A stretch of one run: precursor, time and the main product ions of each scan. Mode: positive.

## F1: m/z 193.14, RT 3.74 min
72.0449 4
100.0760 8
119.0492 100
120.0525 16
193.1415 12

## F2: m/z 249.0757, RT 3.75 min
53.0393 7
69.0340 18
71.0497 3
79.0547 3
81.0339 76
82.0373 3
97.0287 9
99.0444 5
105.0337 100
106.0371 5
109.0286 33
115.0542 3
123.0441 6
127.0391 3
161.0594 3
221.0957 3

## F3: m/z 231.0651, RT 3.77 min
55.0185 5
67.0185 6
71.0134 5
81.0338 8
105.0337 100
106.0370 5
109.0286 21
129.0698 3
157.0647 4
161.0596 16
175.0753 9
185.0595 17
189.0546 4
203.0703 9
213.0541 11
226.9542 3
231.0646 27

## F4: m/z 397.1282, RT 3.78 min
69.0341 3
103.0544 11
105.0337 44
131.0491 100
132.0523 5

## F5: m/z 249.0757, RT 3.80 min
53.0392 6
69.0340 18
71.0496 4
79.0546 3
81.0338 88
82.0371 3
95.0495 2
97.0285 7
99.0442 7
105.0336 100
106.0368 5
109.0285 36
123.0441 7
127.0390 4
161.0596 2
203.9378 3
221.0960 3
226.9542 4

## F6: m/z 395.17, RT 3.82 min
96.0809 3
98.0966 100
99.0999 4
105.0336 5
121.0283 18
182.1537 17
183.0283 7
311.1169 48
312.1190 4

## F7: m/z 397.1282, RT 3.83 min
69.0340 3
103.0544 10
105.0336 40
131.0490 100
132.0525 5

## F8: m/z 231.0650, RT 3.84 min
55.0184 4
67.0184 7
71.0132 5
81.0339 9
105.0336 100
106.0371 4
109.0284 21
147.0802 2
157.0645 2
161.0595 13
175.0753 6
185.0593 11
203.0697 8
203.9379 2
208.9432 2
213.0532 7
226.9530 5
231.0648 31

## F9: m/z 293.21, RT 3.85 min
67.0547 9
69.0703 7
79.0547 6
81.0703 13
91.0546 6
93.0702 8
95.0494 7
95.0855 10
103.0544 6
105.0337 18
107.0856 11
109.0651 6
119.0856 6
121.1012 8
125.0962 6
131.0490 100
132.0523 7
133.1010 8
147.1166 6
261.1460 6
275.1998 9
293.2111 6

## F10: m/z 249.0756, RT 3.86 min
53.0392 6
69.0340 18
71.0496 3
79.0546 3
81.0339 55
95.0494 3
97.0286 10
99.0440 5
105.0336 100
106.0368 6
109.0285 24
123.0440 6
127.0387 4
203.9385 2
249.0728 7

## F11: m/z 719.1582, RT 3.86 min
81.0338 2
95.0490 3
97.0284 5
105.0336 100
109.0286 5
123.0442 12
127.0394 4
131.0489 2
226.9947 2
227.0159 45
249.0755 8
271.0567 6
393.0937 30
394.0971 5

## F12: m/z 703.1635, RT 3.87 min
81.0338 3
95.0495 3
97.0286 3
105.0337 100
106.0370 4
109.0284 4
123.0440 7
127.0388 3
145.0257 3
211.0210 35
249.0757 6
271.0575 8
393.0938 37
394.0981 3
515.1309 3

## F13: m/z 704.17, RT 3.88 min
81.0339 2
95.0495 3
97.0289 4
105.0338 100
106.0371 8
109.0287 4
123.0442 8
127.0388 2
145.0259 3
211.0213 33
212.0247 4
249.0758 6
271.0577 5
393.0943 30
394.0977 11
515.1321 2

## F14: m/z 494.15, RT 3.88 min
67.0185 3
81.0338 3
85.0289 3
91.0547 2
95.0495 5
105.0338 100
106.0371 12
123.0442 49
124.0475 6
151.0389 5
161.0601 4
175.0756 3
185.0595 4
203.0705 3
213.0537 2
227.0696 3
231.0652 4

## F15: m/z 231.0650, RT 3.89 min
55.0184 7
67.0185 48
71.0133 8
81.0340 11
105.0338 100
105.0701 5
106.0374 5
109.0286 24
129.0699 10
131.0854 5
141.0699 7
147.0444 6
147.0803 9
157.0647 11
160.0519 8
161.0596 42
175.0752 27
185.0596 36
189.0548 7
203.0701 28
213.0542 15
231.0650 51

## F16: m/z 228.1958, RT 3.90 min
55.0549 19
67.0548 31
69.0704 21
79.0548 7
81.0703 43
83.0860 42
85.0651 7
93.0702 11
95.0859 100
97.0651 7
97.1015 22
105.0699 9
107.0858 7
109.1014 58
119.0857 12
123.1168 9
133.1011 14
149.0233 20
170.0724 7
173.0958 10
175.1481 18
201.0910 16

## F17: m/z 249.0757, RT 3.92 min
53.0393 5
69.0341 16
71.0497 3
79.0546 3
81.0340 53
95.0129 2
95.0494 2
97.0288 9
99.0444 4
105.0338 100
106.0371 5
109.0287 21
123.0442 5
127.0388 5
226.9536 3
249.0726 6

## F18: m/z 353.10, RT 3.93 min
71.0133 6
81.0337 3
91.0546 2
95.0494 3
105.0336 100
106.0370 5
109.0285 3
123.0439 4
131.0851 5
147.0437 2
157.0648 3
159.0799 3
160.0516 4
161.0594 32
175.0749 9
185.0593 10
187.0389 5
187.0748 9
189.0545 3
203.0699 16
213.0544 4
231.0648 12

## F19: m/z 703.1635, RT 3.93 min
95.0492 2
97.0289 3
105.0337 100
106.0371 3
123.0439 9
131.0489 3
145.0257 2
211.0210 31
249.0744 4
393.0949 33
394.0988 2

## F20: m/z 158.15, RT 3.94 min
55.9351 61
57.0705 8
72.9376 10
73.9454 5
76.9334 8
78.9974 14
88.9688 10
90.9480 15
97.0079 32
102.0915 33
106.9921 78
107.9506 13
114.9715 10
117.9595 25
125.0025 100
125.9610 8
128.9507 76
135.9452 37
135.9694 5
146.9612 26
153.9557 16
158.1537 69

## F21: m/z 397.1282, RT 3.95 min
69.0340 3
81.0339 3
103.0544 12
105.0336 53
131.0490 100
132.0523 5

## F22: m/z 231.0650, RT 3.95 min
55.0185 5
67.0184 12
71.0133 9
81.0339 10
95.0129 4
105.0336 100
106.0370 5
109.0285 24
133.0647 3
147.0803 4
150.0266 4
157.0648 8
160.0516 4
161.0595 21
174.0989 4
175.0750 12
185.0594 15
189.0542 4
203.0701 12
213.0542 9
226.9535 4
231.0653 31

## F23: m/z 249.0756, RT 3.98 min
53.0393 7
69.0340 10
79.0546 3
81.0339 39
97.0286 8
99.0442 3
105.0337 100
106.0370 4
109.0285 20
123.0441 6
127.0390 3
226.9539 3
249.0739 3

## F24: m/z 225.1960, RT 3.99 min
55.0546 2
61.0402 11
83.0859 13
91.0546 2
100.1122 80
101.1155 3
115.0539 3
143.1176 20
147.0439 3
179.0849 2
197.0957 4
225.1956 100

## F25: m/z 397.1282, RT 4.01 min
69.0340 4
103.0544 11
105.0336 40
131.0490 100
132.0523 5

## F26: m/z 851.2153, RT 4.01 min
103.0544 6
105.0336 27
131.0490 100
132.0523 5
193.0103 3
333.0577 4
419.1094 14

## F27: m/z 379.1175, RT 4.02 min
103.0545 16
105.0337 34
131.0491 100
132.0524 4

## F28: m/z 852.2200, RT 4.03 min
103.0544 7
105.0336 28
106.0371 2
131.0490 100
132.0524 13
333.0576 6
419.1098 11
420.1130 3

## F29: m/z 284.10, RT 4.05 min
233.8999 1
239.0701 7
240.0741 2
267.0654 2
268.0726 57
269.0760 18
284.0994 100

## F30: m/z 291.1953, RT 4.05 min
55.0549 25
57.0342 29
67.0548 32
79.0546 34
81.0703 49
91.0546 24
93.0702 34
95.0858 32
97.1015 23
105.0701 34
107.0857 37
109.0649 44
117.0699 35
119.0856 60
121.1013 22
131.0854 39
135.0803 100
145.1010 41
147.0803 42
149.0958 22
161.0956 26
273.1844 23

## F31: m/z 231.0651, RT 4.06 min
55.0185 4
81.0340 12
105.0336 100
106.0369 7
109.0285 28
161.0594 8
175.0751 6
185.0595 7
203.0701 4
203.9380 5
208.9437 6
213.0545 6
226.9539 5
231.0647 32

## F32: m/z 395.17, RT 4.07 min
96.0808 3
98.0967 100
99.1000 4
105.0335 4
182.1539 16
311.1168 51
312.1203 5

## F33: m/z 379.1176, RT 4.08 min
95.0494 2
103.0544 14
105.0337 36
131.0490 100
132.0526 4

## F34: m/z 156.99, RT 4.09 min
53.9397 5
72.9376 5
74.9380 31
78.9974 7
92.9483 10
97.0078 18
106.9921 43
110.0715 4
113.9638 4
114.9654 4
115.9641 100
116.9727 3
125.0024 53
126.9552 7
133.9499 3
133.9745 21

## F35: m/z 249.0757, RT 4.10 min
53.0392 8
69.0340 18
79.0546 3
81.0339 71
85.0289 3
93.0703 3
95.0492 2
95.0853 2
97.0286 7
99.0444 6
105.0337 100
106.0368 6
109.0285 32
123.0440 6
127.0393 5
161.0596 3
203.9378 3
208.9430 6
226.9542 6
249.0760 8

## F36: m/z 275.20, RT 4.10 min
55.0549 32
67.0548 34
69.0704 38
79.0546 32
81.0339 24
81.0703 48
91.0544 53
93.0703 51
95.0859 42
105.0702 82
107.0855 38
119.0856 80
121.1010 24
131.0490 81
131.0855 25
133.1010 100
145.1011 31
147.1165 91
159.1168 25
161.1324 30
173.1324 25
275.2003 98

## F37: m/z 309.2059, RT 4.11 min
55.0548 11
57.0704 11
67.0547 37
69.0704 49
79.0546 24
81.0701 62
83.0858 31
93.0701 42
95.0860 55
97.1014 28
105.0336 30
105.0701 24
107.0855 38
109.0649 12
109.1012 32
119.0850 22
121.1008 11
123.1167 32
131.0490 34
131.0850 12
135.1167 14
147.0438 100

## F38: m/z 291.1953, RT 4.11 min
55.0549 45
57.0342 37
67.0548 50
79.0547 57
81.0703 75
83.0859 30
91.0545 47
93.0702 37
95.0859 32
97.1014 54
105.0700 34
107.0858 48
109.0650 28
117.0700 47
119.0856 100
121.0648 29
125.0961 35
131.0854 49
135.0804 47
145.1010 61
147.0802 92
273.1844 39

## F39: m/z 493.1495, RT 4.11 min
91.0546 100
92.0579 6
105.0337 52
106.0369 4
123.0439 3
203.0331 5
239.0699 4
245.0434 4
257.0438 4
293.0802 10
317.0808 5
335.0912 19
336.0941 4

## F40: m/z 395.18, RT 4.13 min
57.0705 4
64.0388 7
64.0426 5
85.0650 3
98.0967 100
99.1002 4
105.0336 2
182.1537 14
311.1169 56
312.1187 5
395.1749 3

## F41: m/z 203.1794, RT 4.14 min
55.0548 3
67.0547 7
69.0705 9
81.0703 24
84.9600 8
91.0545 3
93.0701 12
95.0858 62
96.0894 2
105.0701 22
107.0857 32
109.1014 41
119.0856 21
121.1010 19
123.1166 8
133.1011 25
135.1165 5
147.1165 51
161.0601 2
161.1321 20
175.1472 9
203.1792 100

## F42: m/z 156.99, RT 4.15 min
53.9397 4
72.9376 4
74.9380 32
78.9975 7
92.9484 11
97.0079 18
106.9921 47
110.0714 4
113.9640 4
114.9668 3
115.9641 100
116.9727 2
125.0025 58
126.9553 7
133.9500 4
133.9745 20

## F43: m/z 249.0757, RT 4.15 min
53.0391 7
69.0340 16
71.0497 3
79.0546 2
81.0339 79
81.0700 2
95.0493 2
95.0858 2
97.0285 7
99.0443 6
105.0337 100
106.0368 3
107.0851 2
109.0286 29
123.0442 2
127.0392 5
203.9372 7
208.9434 3
226.9546 6
249.0755 7

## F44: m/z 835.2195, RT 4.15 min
103.0545 6
105.0337 27
131.0491 100
132.0529 4
177.0159 6
317.0627 8
419.1094 23
420.1123 3

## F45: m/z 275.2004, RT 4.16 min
67.0547 22
69.0704 22
79.0547 24
81.0703 51
91.0544 43
93.0701 33
95.0858 41
105.0702 73
107.0855 30
109.1014 19
119.0855 76
121.1013 37
131.0491 39
131.0853 23
133.1009 100
145.1012 29
147.1166 67
159.1169 31
161.1323 20
165.0182 24
173.1325 19
275.2000 79

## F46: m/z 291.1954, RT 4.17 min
55.0549 40
67.0549 46
69.0704 49
79.0546 34
81.0703 100
83.0861 37
91.0546 47
93.0701 56
95.0859 67
105.0702 43
107.0857 44
109.0650 43
109.1013 39
117.0700 42
119.0856 79
121.1014 38
131.0858 45
135.0802 50
143.0854 31
145.1013 36
147.0801 58
273.1846 31

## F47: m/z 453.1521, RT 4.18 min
105.0335 12
107.0856 6
109.1014 7
114.0911 13
123.0445 6
186.0650 11
194.0991 5
258.8452 6
289.0690 9
379.1901 7
453.1514 100

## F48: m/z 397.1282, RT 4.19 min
69.0340 4
98.0966 2
103.0544 11
105.0336 41
131.0490 100
132.0524 4

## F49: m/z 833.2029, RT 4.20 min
103.0545 7
105.0337 31
131.0490 100
132.0523 4
211.0207 4
315.0474 5
419.1099 19
420.1126 2
427.1721 4

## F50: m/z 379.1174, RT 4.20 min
95.0494 2
103.0544 15
105.0336 41
131.0490 100
132.0522 5

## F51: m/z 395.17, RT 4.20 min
96.0812 2
98.0967 100
182.1538 16
311.1168 50
312.1193 4

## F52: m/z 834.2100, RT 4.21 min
103.0544 9
105.0337 29
106.0370 3
131.0491 100
132.0524 12
315.0471 5
419.1096 13
420.1133 5

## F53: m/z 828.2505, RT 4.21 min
103.0544 6
105.0336 27
106.0370 3
131.0490 100
132.0523 12

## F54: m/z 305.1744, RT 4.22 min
55.0548 4
81.0703 7
83.0495 4
95.0858 4
107.0858 5
109.0650 4
111.0441 4
123.0441 100
123.0803 5
135.0802 4
135.1167 5
137.0594 5
161.0593 5
165.1273 7
175.0755 8
189.0905 7
213.0910 8
231.1018 4
231.1378 7
259.1686 4
269.1533 12
287.1640 26

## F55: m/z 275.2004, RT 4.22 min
55.0549 19
67.0547 27
69.0704 29
79.0547 25
81.0703 51
83.0860 24
91.0545 48
93.0703 41
95.0860 34
105.0701 78
107.0856 38
109.1013 20
119.0857 81
121.1011 28
131.0490 37
131.0854 32
133.1011 100
145.1011 28
147.1166 64
159.1166 30
161.1323 27
275.2002 98

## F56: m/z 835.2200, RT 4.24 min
103.0545 6
105.0337 26
106.0371 3
131.0491 100
132.0524 14
177.0157 2
317.0617 5
419.1102 11
420.1138 4

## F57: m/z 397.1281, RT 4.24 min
69.0340 4
103.0544 11
105.0336 41
131.0490 100
132.0523 5

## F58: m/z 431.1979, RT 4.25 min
195.0912 11
220.0866 100
221.0899 9
237.1131 22
313.1443 54
314.1452 5
431.1972 87

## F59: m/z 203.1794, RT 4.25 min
55.0548 2
67.0547 7
69.0704 8
81.0703 28
84.9599 13
91.0544 3
93.0702 16
95.0858 58
105.0701 22
107.0857 39
109.1013 41
119.0854 21
121.1012 19
123.1167 8
133.1012 23
147.1166 61
148.1199 3
161.1321 22
162.9728 2
175.0748 3
175.1484 12
203.1792 100

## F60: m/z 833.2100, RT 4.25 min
103.0544 7
105.0336 56
106.0368 2
109.0283 2
131.0490 100
132.0526 6
211.0207 6
315.0474 5
393.0941 3
419.1099 17

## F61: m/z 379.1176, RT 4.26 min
103.0545 16
105.0337 35
131.0491 100
132.0523 5

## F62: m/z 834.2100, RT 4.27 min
103.0545 7
105.0337 33
106.0370 3
131.0491 100
132.0524 12
315.0472 5
419.1097 9
420.1126 3

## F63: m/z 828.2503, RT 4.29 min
103.0545 5
105.0338 27
106.0372 3
131.0492 100
132.0525 12

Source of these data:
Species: Euphorbiaceae
MS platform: Q-Exactive Plus
Study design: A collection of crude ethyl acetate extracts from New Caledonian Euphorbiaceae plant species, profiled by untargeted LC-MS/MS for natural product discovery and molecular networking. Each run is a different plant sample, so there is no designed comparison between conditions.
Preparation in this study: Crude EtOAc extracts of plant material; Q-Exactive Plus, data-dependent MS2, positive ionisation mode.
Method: Q-Exactive Plus, ddMS2, positive mode
Material: plant crude extract
Setting: New Caledonia
Extract: ethyl acetate
Study: New Caledonian Euphorbiaceae part1
Accession: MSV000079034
